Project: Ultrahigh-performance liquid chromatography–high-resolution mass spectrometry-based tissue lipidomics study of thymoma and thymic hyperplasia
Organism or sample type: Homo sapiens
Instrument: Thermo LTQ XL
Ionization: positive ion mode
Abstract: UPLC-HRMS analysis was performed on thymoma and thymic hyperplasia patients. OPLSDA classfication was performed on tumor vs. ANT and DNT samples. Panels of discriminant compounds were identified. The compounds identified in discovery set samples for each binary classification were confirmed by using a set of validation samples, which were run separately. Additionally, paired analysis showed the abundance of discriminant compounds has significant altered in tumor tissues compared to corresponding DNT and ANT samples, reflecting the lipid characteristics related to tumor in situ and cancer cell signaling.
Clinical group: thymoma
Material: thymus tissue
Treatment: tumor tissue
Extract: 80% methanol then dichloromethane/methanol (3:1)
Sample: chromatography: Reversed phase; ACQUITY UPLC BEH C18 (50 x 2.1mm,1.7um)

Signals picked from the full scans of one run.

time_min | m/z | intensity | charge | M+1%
1.03 | 389.288 | 1.5e4 | - | -
1.03 | 328.320 | 1.4e4 | - | -
1.03 | 312.361 | 1.4e4 | - | -
1.03 | 518.309 | 1.3e4 | - | -
1.05 | 438.377 | 3.3e4 | 1 | 36
1.05 | 292.284 | 2.0e4 | - | -
1.05 | 504.402 | 1.5e4 | - | -
1.06 | 394.351 | 2.9e4 | - | -
1.06 | 574.384 | 2.6e4 | 1 | 32
1.06 | 318.219 | 2.0e4 | - | -
1.06 | 650.436 | 1.7e4 | - | -
1.08 | 618.359 | 6.6e4 | 1 | 18
1.08 | 601.332 | 6.5e4 | 1 | 20
1.08 | 583.322 | 4.2e4 | 1 | 25
1.08 | 330.299 | 1.9e4 | - | -
1.08 | 536.368 | 1.9e4 | 1 | 33
1.08 | 302.244 | 1.8e4 | - | -
1.08 | 554.173 | 1.7e4 | 1 | 31
1.08 | 716.549 | 1.4e4 | 1 | 43
1.09 | 147.112 | 5.3e4 | - | -
1.09 | 370.367 | 3.1e4 | 1 | 13
1.09 | 600.399 | 2.9e4 | 1 | 28
1.09 | 350.325 | 2.6e4 | - | -
1.09 | 518.366 | 2.1e4 | 1 | 33
1.09 | 672.522 | 1.6e4 | 1 | 35
1.09 | 325.320 | 1.3e4 | - | -
1.11 | 148.060 | 9.9e4 | - | -
1.11 | 314.341 | 4.7e4 | - | -
1.11 | 126.102 | 3.2e4 | - | -
1.11 | 494.322 | 2.4e4 | 1 | 24
1.11 | 628.496 | 1.9e4 | 1 | 38
1.11 | 130.158 | 1.4e4 | - | -
1.11 | 440.371 | 1.3e4 | - | -
1.11 | 460.412 | 1.2e4 | - | -
1.12 | 468.307 | 3.8e4 | 1 | 22
1.12 | 464.311 | 2.8e4 | 1 | 19
1.12 | 354.335 | 1.6e4 | - | -
1.14 | 137.045 | 8.4e4 | - | -
1.14 | 449.347 | 2.9e4 | - | -
1.14 | 584.470 | 2.3e4 | 1 | 32
1.16 | 237.091 | 8.8e4 | - | -
1.16 | 480.403 | 8.0e4 | 1 | 24
1.16 | 270.315 | 7.4e4 | 1 | 13
1.16 | 540.444 | 2.8e4 | 1 | 30
1.16 | 115.122 | 2.3e4 | - | -
1.16 | 230.247 | 1.9e4 | - | -
1.16 | 436.340 | 1.9e4 | - | -
1.16 | 452.392 | 1.7e4 | - | -
1.16 | 399.367 | 1.3e4 | - | -
1.17 | 354.311 | 7.7e4 | 1 | 8
1.17 | 496.418 | 2.1e4 | - | -
1.17 | 383.325 | 1.2e4 | - | -
1.19 | 283.274 | 3.6e4 | - | -
1.19 | 427.297 | 2.4e4 | 1 | 22
1.19 | 326.304 | 2.4e4 | - | -
1.20 | 511.518 | 6.0e4 | 1 | 19
1.20 | 472.398 | 4.6e4 | 1 | 21
1.20 | 273.290 | 1.9e4 | - | -
1.22 | 318.300 | 1.2e5 | - | -
1.22 | 453.166 | 8.9e4 | - | -
1.22 | 425.372 | 7.3e4 | 1 | 15
1.22 | 562.325 | 3.1e4 | 1 | 26
1.22 | 1049.651 | 1.7e4 | 1 | 63
1.22 | 561.533 | 1.7e4 | 1 | 30
1.23 | 550.385 | 1.1e5 | 1 | 21
1.23 | 1047.732 | 1.1e5 | 1 | 52
1.23 | 300.289 | 8.6e4 | - | -
1.23 | 398.434 | 4.0e4 | 1 | 22
1.23 | 1031.699 | 1.8e4 | 1 | 56
1.23 | 459.356 | 1.7e4 | - | -
1.23 | 938.570 | 1.3e4 | 1 | 78
1.25 | 1025.652 | 4.2e4 | 1 | 47
1.25 | 196.801 | 2.0e4 | - | -
1.25 | 273.493 | 1.4e4 | - | -
1.27 | 105.041 | 4.4e4 | - | -
1.27 | 411.356 | 2.2e4 | 1 | 30
1.27 | 408.366 | 1.7e4 | - | -
1.27 | 128.070 | 1.5e4 | - | -
1.28 | 534.353 | 5.5e4 | 1 | 21
1.28 | 1005.684 | 4.5e4 | 1 | 41
1.28 | 442.387 | 4.2e4 | 1 | 21
1.28 | 563.573 | 1.8e4 | 1 | 52
1.28 | 437.371 | 1.3e4 | - | -
1.28 | 506.355 | 1.2e4 | - | -
1.30 | 983.605 | 4.0e4 | 1 | 40
1.30 | 282.272 | 2.8e4 | - | -
1.30 | 1007.605 | 2.4e4 | 1 | 58
1.30 | 425.134 | 1.9e4 | 1 | 25
1.30 | 397.341 | 1.3e4 | - | -
1.31 | 963.636 | 4.3e4 | 1 | 54
1.31 | 282.284 | 4.1e4 | 1 | 16
1.31 | 625.530 | 3.0e4 | 1 | 46
1.31 | 353.265 | 2.8e4 | - | -
1.31 | 563.566 | 2.6e4 | 1 | 42
1.31 | 634.534 | 1.9e4 | 1 | 40
1.31 | 437.191 | 1.6e4 | - | -
1.31 | 369.239 | 1.5e4 | - | -
1.31 | 424.280 | 1.5e4 | - | -
1.31 | 415.351 | 1.3e4 | - | -
1.31 | 917.782 | 1.2e4 | - | -
1.33 | 707.499 | 5.2e4 | 1 | 46
1.33 | 296.294 | 2.9e4 | 1 | 15
1.33 | 244.190 | 2.0e4 | - | -
1.33 | 691.525 | 2.0e4 | 1 | 46
1.33 | 228.195 | 1.7e4 | - | -
1.33 | 348.309 | 1.4e4 | - | -
1.33 | 146.164 | 1.3e4 | - | -
1.34 | 369.309 | 1.7e4 | - | -
1.34 | 364.341 | 1.4e4 | - | -
1.34 | 240.268 | 1.4e4 | - | -
1.36 | 546.435 | 8.0e4 | 1 | 20
1.36 | 876.657 | 1.3e4 | 1 | 52
1.38 | 384.346 | 1.8e4 | - | -
1.38 | 560.368 | 1.2e4 | - | -
1.39 | 832.632 | 1.5e4 | 1 | 52
1.39 | 508.373 | 1.4e4 | - | -
1.41 | 788.605 | 2.1e4 | 1 | 32
1.44 | 162.112 | 1.1e5 | 1 | 3
1.44 | 116.070 | 9.9e4 | 1 | 3
1.44 | 628.191 | 2.5e4 | 1 | 42
1.46 | 744.580 | 2.2e4 | 1 | 33
1.46 | 538.384 | 1.6e4 | 1 | 20
1.48 | 426.465 | 6.3e4 | 1 | 18
1.48 | 510.390 | 5.5e4 | 1 | 18
1.49 | 162.112 | 1.1e5 | - | -
1.49 | 586.384 | 1.5e4 | 1 | 20
1.49 | 747.531 | 1.3e4 | 2 | 70
1.51 | 482.418 | 5.9e4 | 1 | 19
1.51 | 700.554 | 1.9e4 | 1 | 36
1.54 | 725.517 | 1.7e4 | 2 | 69
1.56 | 703.504 | 2.2e4 | 2 | 66
1.56 | 656.528 | 1.8e4 | 1 | 29
1.60 | 436.340 | 3.2e4 | - | -
1.60 | 681.491 | 2.8e4 | 2 | 72
1.60 | 358.276 | 1.8e4 | - | -
1.60 | 182.103 | 1.4e4 | - | -
1.61 | 508.433 | 2.1e4 | 1 | 25
1.61 | 477.377 | 1.3e4 | 1 | 19
1.61 | 612.502 | 1.3e4 | 1 | 32
1.63 | 659.479 | 3.6e4 | 2 | 56
1.65 | 414.356 | 2.9e4 | - | -
1.65 | 328.320 | 1.4e4 | 1 | 15
1.65 | 386.325 | 1.3e4 | 1 | 23
1.65 | 324.216 | 1.3e4 | 1 | 14
1.67 | 184.073 | 1.1e5 | - | -
1.67 | 637.466 | 4.2e4 | 2 | 48
1.69 | 130.086 | 2.0e4 | - | -
1.69 | 568.476 | 1.4e4 | 1 | 22
1.71 | 615.453 | 3.5e4 | 2 | 50
1.71 | 311.305 | 1.5e4 | 1 | 14
1.72 | 355.331 | 4.4e4 | 1 | 12
1.72 | 565.564 | 1.9e4 | 1 | 31
1.74 | 447.324 | 1.9e4 | 1 | 18
1.74 | 344.261 | 1.7e4 | 1 | 14
1.74 | 492.351 | 1.5e4 | 1 | 13
1.76 | 111.091 | 5.0e4 | - | -
1.76 | 306.276 | 2.5e4 | 1 | 13
1.76 | 593.440 | 2.0e4 | 2 | 69
1.78 | 301.321 | 5.9e4 | 1 | 11
1.78 | 615.577 | 1.2e4 | - | -
1.79 | 365.313 | 5.6e4 | 1 | 11
1.79 | 332.291 | 5.5e4 | 1 | 16
1.79 | 536.369 | 3.1e4 | 1 | 22
1.79 | 552.400 | 2.6e4 | 1 | 25
1.79 | 591.580 | 1.3e4 | - | -
1.79 | 566.559 | 1.3e4 | 1 | 50
1.81 | 592.575 | 2.4e4 | 1 | 38
1.85 | 571.427 | 2.2e4 | 2 | 61
1.85 | 473.340 | 1.2e4 | - | -
1.86 | 118.086 | 1.2e5 | - | -
1.86 | 436.341 | 9.0e4 | 1 | 15
1.86 | 309.289 | 2.7e4 | - | -
1.86 | 355.367 | 1.6e4 | 1 | 18
1.88 | 549.414 | 2.8e4 | 2 | 61
1.90 | 177.033 | 1.0e5 | - | -
1.92 | 118.086 | 1.2e5 | - | -
1.92 | 184.073 | 1.0e5 | - | -
1.92 | 562.384 | 2.8e4 | 1 | 25
1.92 | 1036.767 | 1.3e4 | 1 | 53
1.94 | 527.401 | 3.1e4 | 2 | 39
1.95 | 510.353 | 3.1e4 | 1 | 21
1.95 | 490.423 | 2.8e4 | 1 | 24
1.99 | 741.580 | 5.9e4 | 1 | 34
1.99 | 747.589 | 3.2e4 | 1 | 39
1.99 | 489.335 | 2.6e4 | 1 | 20
1.99 | 992.741 | 1.8e4 | 1 | 57
1.99 | 763.562 | 1.7e4 | 1 | 43
1.99 | 381.296 | 1.5e4 | - | -
2.01 | 429.278 | 5.4e4 | 1 | 13
2.01 | 742.634 | 3.8e4 | 1 | 43
2.01 | 505.387 | 1.8e4 | 2 | 47
2.03 | 376.341 | 2.7e4 | 1 | 18
2.03 | 632.453 | 1.7e4 | 1 | 38
2.05 | 770.666 | 9.4e4 | 1 | 31
2.05 | 368.424 | 6.6e4 | 1 | 15
2.05 | 948.716 | 2.5e4 | 1 | 45
2.05 | 769.667 | 1.5e4 | - | -
2.08 | 300.271 | 4.9e4 | 1 | 11
2.08 | 483.374 | 1.7e4 | 2 | 53
2.12 | 355.331 | 2.1e4 | 1 | 14
